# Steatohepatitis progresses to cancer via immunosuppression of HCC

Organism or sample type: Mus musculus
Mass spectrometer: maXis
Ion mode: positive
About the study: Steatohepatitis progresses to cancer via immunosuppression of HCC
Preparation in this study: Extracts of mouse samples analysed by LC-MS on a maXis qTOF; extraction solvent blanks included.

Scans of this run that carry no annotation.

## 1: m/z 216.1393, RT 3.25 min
216.1399; I=100
201.1152; I=61
173.0802; I=22
145.0802; I=10
111.0935; I=6
131.9773; I=6
138.0976; I=6
157.0823; I=6
172.0755; I=6
206.0748; I=6
184.1310; I=6
175.0982; I=5
195.1458; I=5
83.0822; I=5
117.0568; I=5
186.1025; I=5
197.1029; I=5
141.1472; I=4

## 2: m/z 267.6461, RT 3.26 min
167.1547; I=100
208.1180; I=92
156.0761; I=85
190.1029; I=85
193.1470; I=62
242.1455; I=61
137.0647; I=58
197.1309; I=56
222.1373; I=55
228.1332; I=55
210.0357; I=54
224.1147; I=54
168.0805; I=52
109.0645; I=51
195.1486; I=51
230.0990; I=51
164.9912; I=49
165.1152; I=48

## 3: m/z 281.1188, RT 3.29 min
281.1191; I=100
161.0600; I=15
86.0944; I=12
107.0475; I=12
279.2072; I=11
211.1447; I=9
257.1180; I=8
263.1116; I=7
263.0344; I=7
187.0706; I=7
265.1391; I=6
264.0950; I=6
159.0806; I=5
236.1220; I=5
109.0593; I=5
146.0597; I=5
239.1101; I=5
181.0719; I=5

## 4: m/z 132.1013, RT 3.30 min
86.0947; I=100
132.1019; I=76
88.0091; I=10
87.0997; I=9
92.9484; I=9
90.9538; I=8
122.0160; I=7
87.9441; I=5
114.9627; I=5

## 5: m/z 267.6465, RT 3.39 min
156.0754; I=100
110.0702; I=25
138.1115; I=18
202.1096; I=16
220.0780; I=16
121.0256; I=15
250.1060; I=15
107.0467; I=15
238.1854; I=15
181.0994; I=14
199.0613; I=14
266.1195; I=14
159.0842; I=14
138.0667; I=13
235.1696; I=13
151.0865; I=13
172.0939; I=13
180.1037; I=13

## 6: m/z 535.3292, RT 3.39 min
535.3245; I=100
184.0747; I=21
533.2864; I=21
86.0940; I=21
156.0775; I=18
206.1167; I=14
532.3074; I=12
120.0789; I=12
533.1882; I=12
532.2104; I=11
213.1263; I=10
518.2997; I=10
130.0880; I=9
209.0826; I=9
488.2783; I=9
532.3450; I=9
381.0972; I=9
243.1252; I=8

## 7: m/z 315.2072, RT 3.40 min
315.2068; I=100
255.1721; I=23
237.1635; I=17
163.0361; I=14
296.1506; I=8
184.0434; I=8
306.6937; I=6
130.0880; I=6
133.0601; I=6
125.0535; I=5
274.1795; I=5
211.1424; I=5
231.1562; I=5
282.1352; I=5
110.0713; I=5
184.0743; I=5
313.1794; I=5
256.1746; I=4

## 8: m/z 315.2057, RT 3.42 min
315.2078; I=100
163.0399; I=25
86.0943; I=16
237.1582; I=16
229.1580; I=14
255.1748; I=14
313.1564; I=14
174.0893; I=13
253.1334; I=12
289.1815; I=12
240.1778; I=11
159.1171; I=11
215.1631; I=11
295.2027; I=11
109.0610; I=10
144.0795; I=10
168.1380; I=10
215.1379; I=10

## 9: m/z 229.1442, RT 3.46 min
229.1456; I=100
205.0468; I=22
130.0680; I=21
211.0503; I=20
222.1410; I=17
164.1151; I=17
111.1052; I=15
171.0393; I=15
181.0524; I=13
193.1232; I=13
225.0893; I=13
183.0927; I=13
204.0466; I=13
209.1715; I=13
143.0025; I=12
210.1452; I=12
120.1158; I=11
196.0388; I=11

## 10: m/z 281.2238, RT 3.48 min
281.2228; I=100
235.1817; I=7
211.1437; I=5
251.1158; I=5
217.1729; I=4
243.1445; I=4
218.1732; I=4
181.1706; I=3
186.1245; I=3
221.1609; I=3
212.1048; I=3
113.0724; I=3
169.0372; I=3
182.1676; I=3
195.1048; I=3
237.0411; I=3
126.0927; I=2
253.0974; I=2

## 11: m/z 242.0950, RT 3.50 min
242.0945; I=100
137.0602; I=17
138.0712; I=17
160.9904; I=13
174.0681; I=13
229.0909; I=12
217.1428; I=11
99.0818; I=10
107.9950; I=8
186.0738; I=8
162.0696; I=8
216.1530; I=8
86.0878; I=7
101.0716; I=7
189.0112; I=7
219.0207; I=7
133.0590; I=6
158.0119; I=6

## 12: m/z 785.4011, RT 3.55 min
785.4005; I=100
132.0845; I=55
387.2110; I=55
288.1387; I=49
573.2842; I=41
437.2036; I=34
574.2870; I=20
437.1663; I=14
782.3660; I=14
213.1228; I=14
782.4089; I=11
300.1544; I=11
783.4006; I=10
86.0933; I=9
134.0792; I=9
289.1363; I=9
407.2108; I=9
667.7087; I=8

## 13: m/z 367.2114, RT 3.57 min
367.2081; I=100
365.2069; I=30
365.1543; I=24
143.0836; I=21
331.1954; I=21
119.0835; I=20
349.2040; I=19
365.7005; I=17
351.2378; I=16
287.1067; I=16
116.0689; I=15
226.1107; I=15
193.1335; I=14
221.1194; I=14
229.1602; I=14
99.0425; I=13
211.1297; I=13
225.1447; I=13

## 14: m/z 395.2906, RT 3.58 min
395.2901; I=100
393.2323; I=57
377.2791; I=56
132.0832; I=36
121.0827; I=34
375.2160; I=31
227.1162; I=28
233.1680; I=28
213.1257; I=26
393.1893; I=25
133.0990; I=24
150.0893; I=24
201.1260; I=24
114.0659; I=22
131.0862; I=22
377.1919; I=22
359.2659; I=21
393.1541; I=21

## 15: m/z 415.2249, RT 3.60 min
413.1247; I=100
415.2263; I=66
250.1442; I=38
413.2149; I=30
413.2543; I=26
86.0948; I=18
297.0806; I=15
167.0755; I=13
267.1744; I=13
413.2954; I=13
285.1099; I=12
397.2489; I=11
136.0743; I=11
241.0889; I=10
116.0692; I=10
137.0601; I=10
413.6939; I=10
298.1264; I=10

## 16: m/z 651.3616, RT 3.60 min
651.3682; I=100
259.0973; I=78
649.2892; I=33
359.1985; I=26
407.1958; I=26
339.1707; I=25
264.1268; I=23
500.2755; I=23
648.3735; I=22
648.3115; I=21
311.1749; I=20
633.3625; I=20
260.0985; I=18
619.2739; I=18
271.0593; I=17
477.1994; I=17
617.2635; I=17
212.1233; I=16

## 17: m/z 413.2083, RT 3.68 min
413.2105; I=100
331.0818; I=66
177.0580; I=53
411.2316; I=37
237.1584; I=34
411.1810; I=25
285.1114; I=23
250.1447; I=19
147.0456; I=18
267.1738; I=17
145.1041; I=16
179.0760; I=15
369.1928; I=15
145.0305; I=15
393.2388; I=14
411.0481; I=14
156.0822; I=13
375.1998; I=13

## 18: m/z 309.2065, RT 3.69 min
309.2036; I=100
291.1901; I=62
107.0857; I=50
163.1143; I=48
273.1824; I=44
307.1116; I=44
251.1639; I=43
289.1582; I=43
149.1345; I=41
211.1363; I=41
161.1047; I=38
307.1483; I=38
293.2111; I=36
256.1915; I=34
290.1385; I=34
292.2053; I=34
217.1605; I=33
291.0718; I=33

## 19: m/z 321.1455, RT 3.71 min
304.1186; I=100
258.1126; I=95
321.1467; I=78
230.1178; I=34
194.0820; I=33
286.1099; I=28
190.0867; I=26
148.0764; I=25
301.1540; I=23
216.1032; I=22
202.1210; I=20
257.1273; I=18
287.1069; I=17
166.0870; I=14
231.1169; I=13
305.1214; I=13
319.1671; I=12
115.0549; I=12

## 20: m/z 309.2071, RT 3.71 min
168.1372; I=100
293.2115; I=84
291.1905; I=83
196.1401; I=82
135.1167; I=79
99.0780; I=71
249.1495; I=67
163.1123; I=65
81.0658; I=64
110.0719; I=60
174.1371; I=60
130.0486; I=56
307.2044; I=56
275.1708; I=55
97.0640; I=54
86.0963; I=53
173.1276; I=49
307.2361; I=48

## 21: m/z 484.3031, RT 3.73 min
484.3019; I=100
482.2832; I=12
156.0775; I=9
438.2994; I=8
466.2979; I=7
261.1621; I=6
233.1634; I=4
481.2405; I=4
86.0949; I=3
213.1279; I=3
482.1444; I=3
466.2625; I=3
482.2028; I=3
120.0799; I=3
420.2775; I=2
110.0716; I=2
467.2847; I=2
229.1497; I=2

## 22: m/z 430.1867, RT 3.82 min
299.0914; I=100
193.0510; I=24
428.2184; I=12
300.0973; I=9
164.0769; I=6
179.0308; I=6
121.0655; I=6
285.1931; I=5
132.0791; I=5
420.2233; I=5
136.0778; I=5
309.0810; I=5
338.2127; I=5
84.0782; I=5
300.1713; I=5
275.1894; I=5
95.0496; I=5
120.0797; I=5

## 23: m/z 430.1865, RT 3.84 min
299.0919; I=100
428.2557; I=12
428.2159; I=10
147.1147; I=7
139.0778; I=7
395.2384; I=7
193.0504; I=6
179.0355; I=6
132.0863; I=6
385.1924; I=6
273.1798; I=6
300.0944; I=6
405.6950; I=5
410.2757; I=5
422.2083; I=5
428.3076; I=5
239.1283; I=5
149.0928; I=5

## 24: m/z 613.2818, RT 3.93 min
462.2623; I=100
611.0165; I=51
611.3441; I=46
498.2895; I=45
613.2784; I=39
516.2968; I=30
463.2753; I=29
480.2753; I=28
610.3466; I=26
500.2146; I=25
499.2902; I=22
604.6838; I=20
338.2594; I=20
155.0829; I=19
120.0802; I=19
126.0213; I=19
516.1751; I=17
552.2074; I=17

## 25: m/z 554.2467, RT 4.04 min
554.2446; I=100
536.2367; I=27
518.2291; I=12
537.2428; I=8
500.2169; I=8
519.2274; I=5
480.2878; I=5
551.2491; I=4
462.2658; I=3
552.2406; I=3
551.3134; I=3
538.2362; I=2
205.0701; I=2
536.3191; I=2
552.3534; I=2
527.2788; I=2
552.2054; I=2
177.0552; I=2

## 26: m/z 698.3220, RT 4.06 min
698.3240; I=100
450.1717; I=88
451.1766; I=21
325.1580; I=13
573.2369; I=12
284.1518; I=8
574.2467; I=8
480.2775; I=7
211.1221; I=7
452.1706; I=6
226.1320; I=5
283.1468; I=5
303.1333; I=5
317.0703; I=4
331.1801; I=4
301.1586; I=4
378.1825; I=4
297.1634; I=4

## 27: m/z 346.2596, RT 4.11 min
346.2615; I=100
303.1350; I=23
301.1239; I=21
257.1292; I=19
285.1234; I=16
344.2183; I=15
232.1457; I=13
241.1025; I=13
293.2099; I=13
173.1184; I=12
283.1075; I=12
117.0672; I=11
329.1630; I=11
326.2266; I=9
227.0649; I=8
292.8257; I=8
305.1744; I=8
259.1413; I=7

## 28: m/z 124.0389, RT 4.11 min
124.0386; I=100
109.9399; I=3

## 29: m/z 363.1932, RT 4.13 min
238.1108; I=100
192.0662; I=16
361.2224; I=14
239.1141; I=13
315.1738; I=11
150.0537; I=10
345.1793; I=9
352.1385; I=9
139.1115; I=9
229.1355; I=9
150.1238; I=8
217.1305; I=8
309.2097; I=8
262.1092; I=8
343.1298; I=8
331.6832; I=8
333.1581; I=8
350.1792; I=8

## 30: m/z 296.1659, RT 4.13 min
110.0707; I=100
211.1261; I=87
285.1606; I=86
124.0767; I=81
277.1472; I=67
252.1546; I=60
271.1446; I=59
84.0808; I=52
226.1520; I=52
267.1713; I=51
271.1710; I=47
273.1712; I=43
283.1516; I=42
290.1349; I=42
294.2088; I=42
275.1133; I=41
128.0793; I=38
164.0669; I=37

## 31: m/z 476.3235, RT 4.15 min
476.3210; I=100
440.3036; I=50
474.2314; I=33
458.3082; I=32
474.2903; I=30
422.2972; I=23
119.0844; I=21
441.3171; I=19
404.2808; I=19
357.1603; I=14
93.0675; I=13
114.0662; I=13
86.0951; I=13
185.1330; I=12
267.1660; I=12
187.1492; I=11
227.1419; I=11
147.0772; I=11

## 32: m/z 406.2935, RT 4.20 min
406.2976; I=100
353.2528; I=35
388.2868; I=32
404.2585; I=27
386.2516; I=17
129.0678; I=17
369.2498; I=17
116.0711; I=16
388.1960; I=15
137.0449; I=15
313.1375; I=15
199.1112; I=15
363.0147; I=15
371.2632; I=15
169.1027; I=14
345.0123; I=14
390.1475; I=13
135.1189; I=13

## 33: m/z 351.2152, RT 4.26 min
351.2191; I=100
349.2040; I=53
271.0600; I=33
349.1248; I=31
139.0745; I=29
315.1928; I=27
331.1920; I=27
297.1801; I=27
155.0848; I=26
159.1191; I=25
257.1133; I=25
169.0986; I=25
131.0860; I=24
303.1354; I=24
151.1122; I=24
159.8260; I=24
125.0585; I=23
133.0988; I=23

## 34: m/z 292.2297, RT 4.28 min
292.2326; I=100
274.2175; I=22
121.0993; I=19
275.2086; I=15
130.0513; I=15
146.0641; I=13
217.1517; I=13
133.0893; I=12
148.0475; I=12
193.1228; I=12
234.1245; I=12
240.1195; I=12
271.1233; I=12
160.0977; I=11
165.0785; I=11
183.0614; I=11
231.1378; I=11
206.1179; I=11

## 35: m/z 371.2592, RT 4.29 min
353.2489; I=100
371.2604; I=68
335.1708; I=32
88.0734; I=28
185.1654; I=28
369.2336; I=26
266.1185; I=24
337.2429; I=24
165.0883; I=22
163.1468; I=22
86.0955; I=21
211.1364; I=21
369.2619; I=20
219.1121; I=19
355.2593; I=19
229.0870; I=18
252.1867; I=18
319.2359; I=18

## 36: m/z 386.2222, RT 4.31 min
371.2589; I=100
353.2491; I=95
333.2014; I=20
351.1767; I=19
384.2537; I=19
263.1411; I=18
372.2592; I=17
104.0709; I=16
335.2375; I=16
354.2526; I=16
384.1566; I=15
379.7285; I=14
137.0942; I=14
137.0441; I=13
209.1312; I=13
197.1270; I=13
140.9863; I=12
128.0699; I=12

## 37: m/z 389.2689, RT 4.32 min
371.2592; I=100
353.2527; I=75
389.2723; I=56
372.2627; I=35
387.2407; I=27
387.1771; I=18
335.2444; I=17
355.2625; I=15
211.1483; I=14
197.1297; I=13
225.1631; I=12
354.2517; I=12
369.1660; I=12
341.1392; I=11
193.1201; I=11
387.7233; I=11
369.2341; I=10
371.1669; I=10

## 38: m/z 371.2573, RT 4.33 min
371.2594; I=100
107.0836; I=43
369.2202; I=41
355.2679; I=36
235.1566; I=32
353.2366; I=30
233.1447; I=28
197.1303; I=28
159.1196; I=27
333.1706; I=27
86.0966; I=26
251.1783; I=26
333.2159; I=26
239.1805; I=25
135.0795; I=23
161.0928; I=23
175.1592; I=22
133.1017; I=21

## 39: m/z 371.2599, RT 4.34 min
371.2608; I=100
369.2307; I=49
353.2505; I=47
354.2541; I=40
145.0997; I=37
369.2622; I=37
351.2304; I=35
335.2413; I=27
171.1194; I=27
88.0745; I=27
194.1151; I=26
356.2594; I=25
352.1812; I=24
173.1375; I=23
95.0824; I=22
168.1012; I=20
157.1073; I=20
287.1948; I=20

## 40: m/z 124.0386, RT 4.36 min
124.0387; I=100
78.0275; I=3
113.9615; I=2

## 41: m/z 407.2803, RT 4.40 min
405.2651; I=100
389.2719; I=58
387.2475; I=56
351.2421; I=56
407.2769; I=45
405.1971; I=45
194.1181; I=35
371.2701; I=35
175.1112; I=34
352.2473; I=32
356.9854; I=30
405.1273; I=30
372.2656; I=29
389.2026; I=29
369.2441; I=27
387.2101; I=27
388.2107; I=27
311.1465; I=26

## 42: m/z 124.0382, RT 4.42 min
124.0390; I=100
83.0572; I=5
114.9639; I=4
91.9995; I=4

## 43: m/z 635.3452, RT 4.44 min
387.1945; I=100
635.3430; I=54
589.3035; I=28
511.2693; I=25
358.1532; I=17
464.2191; I=16
465.2253; I=14
388.2005; I=13
590.3059; I=11
299.1422; I=10
510.2603; I=10
271.0597; I=10
466.2248; I=9
301.1528; I=8
632.3652; I=8
512.2696; I=8
591.3105; I=8
467.2420; I=8

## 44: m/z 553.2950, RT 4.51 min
455.3281; I=100
437.3202; I=83
456.3324; I=38
438.3188; I=36
551.3167; I=25
551.3604; I=20
299.2038; I=15
137.0587; I=14
550.2373; I=14
550.3024; I=12
553.2985; I=11
550.3698; I=10
295.2168; I=10
219.1256; I=9
539.2539; I=9
528.2248; I=8
539.3041; I=8
127.0900; I=8

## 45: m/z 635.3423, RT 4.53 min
387.1948; I=100
635.3445; I=88
466.2303; I=28
465.2231; I=26
464.2169; I=23
388.1982; I=23
510.2622; I=22
357.1431; I=19
590.3109; I=18
333.1787; I=18
589.3049; I=17
591.3207; I=16
511.2695; I=15
359.1572; I=12
358.1568; I=11
614.3317; I=11
299.1367; I=10
346.1913; I=10

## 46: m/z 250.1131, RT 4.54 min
250.1137; I=100
182.0502; I=64
134.0448; I=13
165.0264; I=9
194.0509; I=8
183.0460; I=5
167.0221; I=3
152.0599; I=2
184.0520; I=2
204.1416; I=2
232.1409; I=2
95.0839; I=2
181.8929; I=2
231.1166; I=2
144.0843; I=2
188.1053; I=2
233.1695; I=2
93.0693; I=1

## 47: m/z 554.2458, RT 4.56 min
554.2475; I=100
500.2129; I=13
536.2404; I=12
518.2281; I=9
537.2370; I=4
501.2196; I=3
519.2328; I=2
538.2310; I=2
458.3333; I=2
552.2991; I=2
538.2914; I=1
502.2207; I=1
537.3135; I=1
551.2766; I=1
551.3466; I=1
137.0577; I=1
482.2059; I=1
255.0683; I=1

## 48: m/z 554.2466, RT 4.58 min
554.2468; I=100
536.2369; I=16
500.2155; I=15
518.2223; I=7
501.2209; I=6
519.2308; I=4
537.2417; I=4
458.3258; I=3
551.3256; I=2
462.2619; I=2
552.3443; I=2
137.0586; I=2
85.0268; I=2
86.0947; I=2
484.1922; I=1
538.3145; I=1
199.1525; I=1
538.2200; I=1

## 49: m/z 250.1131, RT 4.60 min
250.1149; I=100
182.0512; I=61
134.0459; I=10
183.0482; I=9
194.0517; I=9
165.0244; I=8
142.9992; I=5
217.1300; I=3
122.0875; I=3
81.0592; I=3
191.0979; I=3
228.1634; I=3
119.0371; I=3
165.0027; I=3
83.0802; I=3
128.0633; I=2
166.0319; I=2
195.0597; I=2

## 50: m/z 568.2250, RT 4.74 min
545.2097; I=100
527.2009; I=88
411.2207; I=50
429.2291; I=37
393.2133; I=33
546.2131; I=29
447.2425; I=27
528.2036; I=24
412.2233; I=12
509.1883; I=11
430.2374; I=10
547.2094; I=10
491.1797; I=7
394.2114; I=7
529.1924; I=7
448.2527; I=7
465.2569; I=6
566.3630; I=4

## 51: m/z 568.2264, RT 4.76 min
545.2086; I=100
527.1992; I=58
411.2207; I=39
429.2337; I=33
393.2083; I=28
546.2155; I=22
447.2405; I=20
528.2036; I=18
412.2212; I=14
448.2443; I=14
509.1869; I=11
547.2077; I=11
430.2399; I=8
510.1909; I=7
394.2155; I=7
465.2476; I=6
491.1789; I=5
529.2012; I=5

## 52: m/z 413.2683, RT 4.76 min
413.2659; I=100
411.2286; I=11
116.0694; I=10
224.1212; I=8
411.1969; I=8
357.2145; I=7
86.0954; I=6
411.3192; I=6
338.1710; I=5
378.2667; I=5
407.1996; I=5
312.0708; I=5
411.2806; I=5
395.2574; I=5
204.1310; I=5
375.1786; I=5
144.0878; I=5
165.1028; I=5

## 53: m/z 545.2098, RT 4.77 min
355.2595; I=100
545.2114; I=88
373.2744; I=71
543.3284; I=46
527.2015; I=38
429.2286; I=29
543.2769; I=29
448.2383; I=28
429.3072; I=28
374.2832; I=25
529.1983; I=23
543.1763; I=23
173.1318; I=22
487.2321; I=22
305.2530; I=21
527.3569; I=21
525.1597; I=21
411.2168; I=20

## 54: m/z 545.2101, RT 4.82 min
545.2073; I=100
429.3040; I=91
355.2643; I=63
374.2795; I=46
356.2605; I=44
411.2195; I=41
429.2307; I=40
527.1919; I=39
543.3325; I=36
392.2940; I=35
373.2748; I=34
543.2873; I=31
542.2716; I=30
542.3740; I=28
309.2143; I=23
323.2560; I=23
177.0468; I=21
447.2318; I=21

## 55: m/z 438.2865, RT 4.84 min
438.2857; I=100
436.2742; I=37
436.2152; I=35
308.0685; I=33
137.0598; I=20
435.3239; I=18
121.0689; I=17
85.0270; I=17
141.0550; I=17
419.2654; I=17
226.0890; I=16
126.0527; I=16
145.0984; I=15
419.3320; I=15
418.3593; I=15
239.1534; I=14
343.1733; I=14
189.1581; I=14

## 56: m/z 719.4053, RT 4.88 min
373.2761; I=100
355.2656; I=66
356.2742; I=23
374.2750; I=19
391.2803; I=13
453.1631; I=12
621.4461; I=8
189.1672; I=7
717.3460; I=7
261.1841; I=6
717.3945; I=5
374.2280; I=5
701.3320; I=5
137.0595; I=5
177.1602; I=5
328.1564; I=5
369.1746; I=4
473.7671; I=4

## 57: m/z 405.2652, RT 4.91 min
387.2566; I=100
405.2669; I=74
389.2676; I=60
353.2480; I=50
199.1458; I=27
371.2538; I=26
355.2656; I=26
369.2379; I=24
333.2264; I=21
403.2867; I=19
193.1210; I=18
384.1840; I=17
173.1348; I=17
388.2556; I=17
388.2244; I=16
129.0628; I=15
186.1004; I=15
159.1214; I=15

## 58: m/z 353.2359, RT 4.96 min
353.2340; I=100
351.2111; I=16
135.1147; I=15
335.1898; I=15
351.2688; I=12
225.1652; I=10
133.1032; I=9
81.0683; I=9
161.1026; I=9
249.1501; I=9
271.1696; I=9
213.1646; I=8
256.0813; I=8
344.1766; I=8
207.1264; I=8
285.2921; I=8
322.1827; I=8
336.2202; I=8

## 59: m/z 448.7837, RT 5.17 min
447.2443; I=100
429.2333; I=58
437.2751; I=53
411.2254; I=46
355.2650; I=39
410.2636; I=38
373.2709; I=36
410.7593; I=31
419.7601; I=28
446.2639; I=27
437.7757; I=24
428.2716; I=23
430.2458; I=22
86.0942; I=22
418.2518; I=16
419.2604; I=16
401.7541; I=16
152.0535; I=15

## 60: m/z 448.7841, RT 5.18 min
447.2444; I=100
373.2745; I=53
355.2640; I=49
411.2290; I=36
437.7841; I=26
159.1163; I=23
410.2606; I=23
429.2350; I=22
409.2483; I=19
427.2609; I=18
412.2239; I=17
428.2600; I=16
445.2258; I=15
391.2808; I=14
418.7563; I=14
152.0563; I=14
419.2681; I=14
353.2530; I=13

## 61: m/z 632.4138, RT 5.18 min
632.4182; I=100
355.2615; I=77
373.2745; I=65
465.2546; I=42
445.2244; I=39
356.2694; I=36
447.2497; I=33
429.2346; I=32
481.2477; I=30
629.3540; I=22
614.3986; I=22
463.2405; I=19
337.2539; I=16
427.2268; I=16
147.1154; I=16
353.2490; I=15
374.2775; I=14
391.2937; I=14

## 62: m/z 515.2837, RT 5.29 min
515.2839; I=100
295.1520; I=13
243.1210; I=11
513.2971; I=4
512.3392; I=3
512.3652; I=3
244.1254; I=3
459.3207; I=2
427.2271; I=2
453.2866; I=2
512.2913; I=2
496.3098; I=1
111.0027; I=1
207.0883; I=1
203.1531; I=1
441.3082; I=1
355.2679; I=1
500.2149; I=1

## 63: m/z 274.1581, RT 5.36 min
263.1520; I=100
233.1328; I=95
272.1564; I=48
199.1075; I=45
254.1444; I=45
254.1286; I=38
149.1348; I=35
211.1438; I=35
214.0977; I=33
215.1304; I=31
256.1795; I=31
224.1327; I=31
182.1088; I=24
113.9662; I=24
265.1194; I=24
230.1726; I=23
255.1659; I=22
161.0695; I=21

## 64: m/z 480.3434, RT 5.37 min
480.3441; I=100
156.0769; I=11
434.3388; I=6
478.3526; I=6
110.0699; I=4
478.3186; I=4
478.2722; I=2
133.0989; I=2
287.1971; I=2
435.3407; I=2
173.1307; I=2
477.3378; I=2
478.2397; I=2
442.3282; I=1
436.3488; I=1
109.1006; I=1
460.3062; I=1
149.1336; I=1

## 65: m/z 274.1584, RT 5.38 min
215.1241; I=100
263.1490; I=98
224.1284; I=76
272.1586; I=69
244.1231; I=39
252.0946; I=38
196.1422; I=35
242.1386; I=35
111.0974; I=33
243.1630; I=29
272.1106; I=29
231.0157; I=29
254.1452; I=29
262.1663; I=28
262.8593; I=28
212.1350; I=27
262.9120; I=27
151.1038; I=26

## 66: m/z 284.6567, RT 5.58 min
223.1194; I=100
232.1233; I=85
241.1275; I=54
214.1124; I=49
271.1478; I=26
250.1326; I=18
262.1427; I=18
200.1078; I=17
272.1572; I=17
224.1218; I=14
231.1259; I=13
211.1524; I=12
271.1770; I=12
233.0188; I=11
283.1236; I=10
237.1294; I=10
253.1429; I=10
179.0755; I=9

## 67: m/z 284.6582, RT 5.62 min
223.1188; I=100
241.1270; I=58
232.1247; I=57
253.1380; I=55
214.1116; I=28
262.1472; I=26
271.1418; I=26
215.1146; I=22
250.1363; I=11
185.1364; I=10
194.1775; I=9
172.1188; I=9
196.9870; I=9
85.0669; I=8
137.0611; I=8
146.0296; I=8
163.0726; I=8
145.0557; I=8

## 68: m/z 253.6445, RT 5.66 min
233.1303; I=100
206.1134; I=93
224.1251; I=90
232.1218; I=60
242.1347; I=57
170.0787; I=55
211.0727; I=46
241.1271; I=44
196.0925; I=37
218.1063; I=36
245.1424; I=34
224.0363; I=32
172.1263; I=31
216.0943; I=31
173.0890; I=30
121.1096; I=29
231.0628; I=29
129.0732; I=28

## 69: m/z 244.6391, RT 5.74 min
242.1367; I=100
233.1309; I=95
224.1262; I=52
215.1203; I=9
206.1171; I=8
107.0855; I=6
234.1341; I=5
93.0702; I=5
157.0980; I=4
145.1012; I=4
225.0826; I=4
196.0908; I=3
197.1048; I=3
179.0875; I=3
199.1503; I=3
170.0800; I=3
225.1264; I=3
203.0589; I=3

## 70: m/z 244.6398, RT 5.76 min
233.1307; I=100
242.1354; I=93
224.1265; I=54
206.1130; I=8
234.1287; I=7
107.0847; I=6
161.0762; I=6
197.1333; I=6
215.1185; I=5
227.0746; I=5
235.1249; I=5
150.0621; I=4
210.1064; I=4
177.0885; I=4
232.9474; I=4
187.1066; I=4
183.0877; I=4
84.0878; I=3

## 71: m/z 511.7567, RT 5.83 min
500.2476; I=100
500.7520; I=42
481.0860; I=18
501.2548; I=14
335.0298; I=12
219.0189; I=12
279.0391; I=12
201.0063; I=11
491.2412; I=9
170.9996; I=9
184.0733; I=9
261.0298; I=9
509.3569; I=8
161.1338; I=7
482.0962; I=7
491.7504; I=6
280.0669; I=6
104.1100; I=6

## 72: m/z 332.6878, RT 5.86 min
271.1474; I=100
262.1404; I=74
280.1485; I=64
321.1783; I=54
309.6699; I=37
239.1120; I=36
257.1422; I=31
322.1901; I=30
190.0929; I=25
310.1789; I=25
126.0242; I=25
273.1403; I=24
193.1244; I=23
277.2248; I=23
240.1476; I=22
299.1668; I=22
95.0838; I=21
290.1625; I=21

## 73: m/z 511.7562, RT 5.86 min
500.2467; I=100
500.7510; I=54
501.2472; I=20
491.2442; I=17
509.3407; I=14
481.0877; I=12
184.0738; I=9
425.0963; I=9
293.0201; I=8
104.1085; I=8
335.0315; I=7
502.2386; I=6
163.1476; I=6
203.1788; I=6
219.1785; I=5
147.1194; I=5
279.0396; I=5
473.3197; I=5

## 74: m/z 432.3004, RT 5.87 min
432.2987; I=100
136.0610; I=70
137.0463; I=40
121.1001; I=4
139.1109; I=4
253.1919; I=4
430.3015; I=3
414.2995; I=3
417.2991; I=3
417.3351; I=3
289.2241; I=3
123.1147; I=3
145.1004; I=3
159.1151; I=3
269.2038; I=3
105.0691; I=2
185.1217; I=2
399.2855; I=2
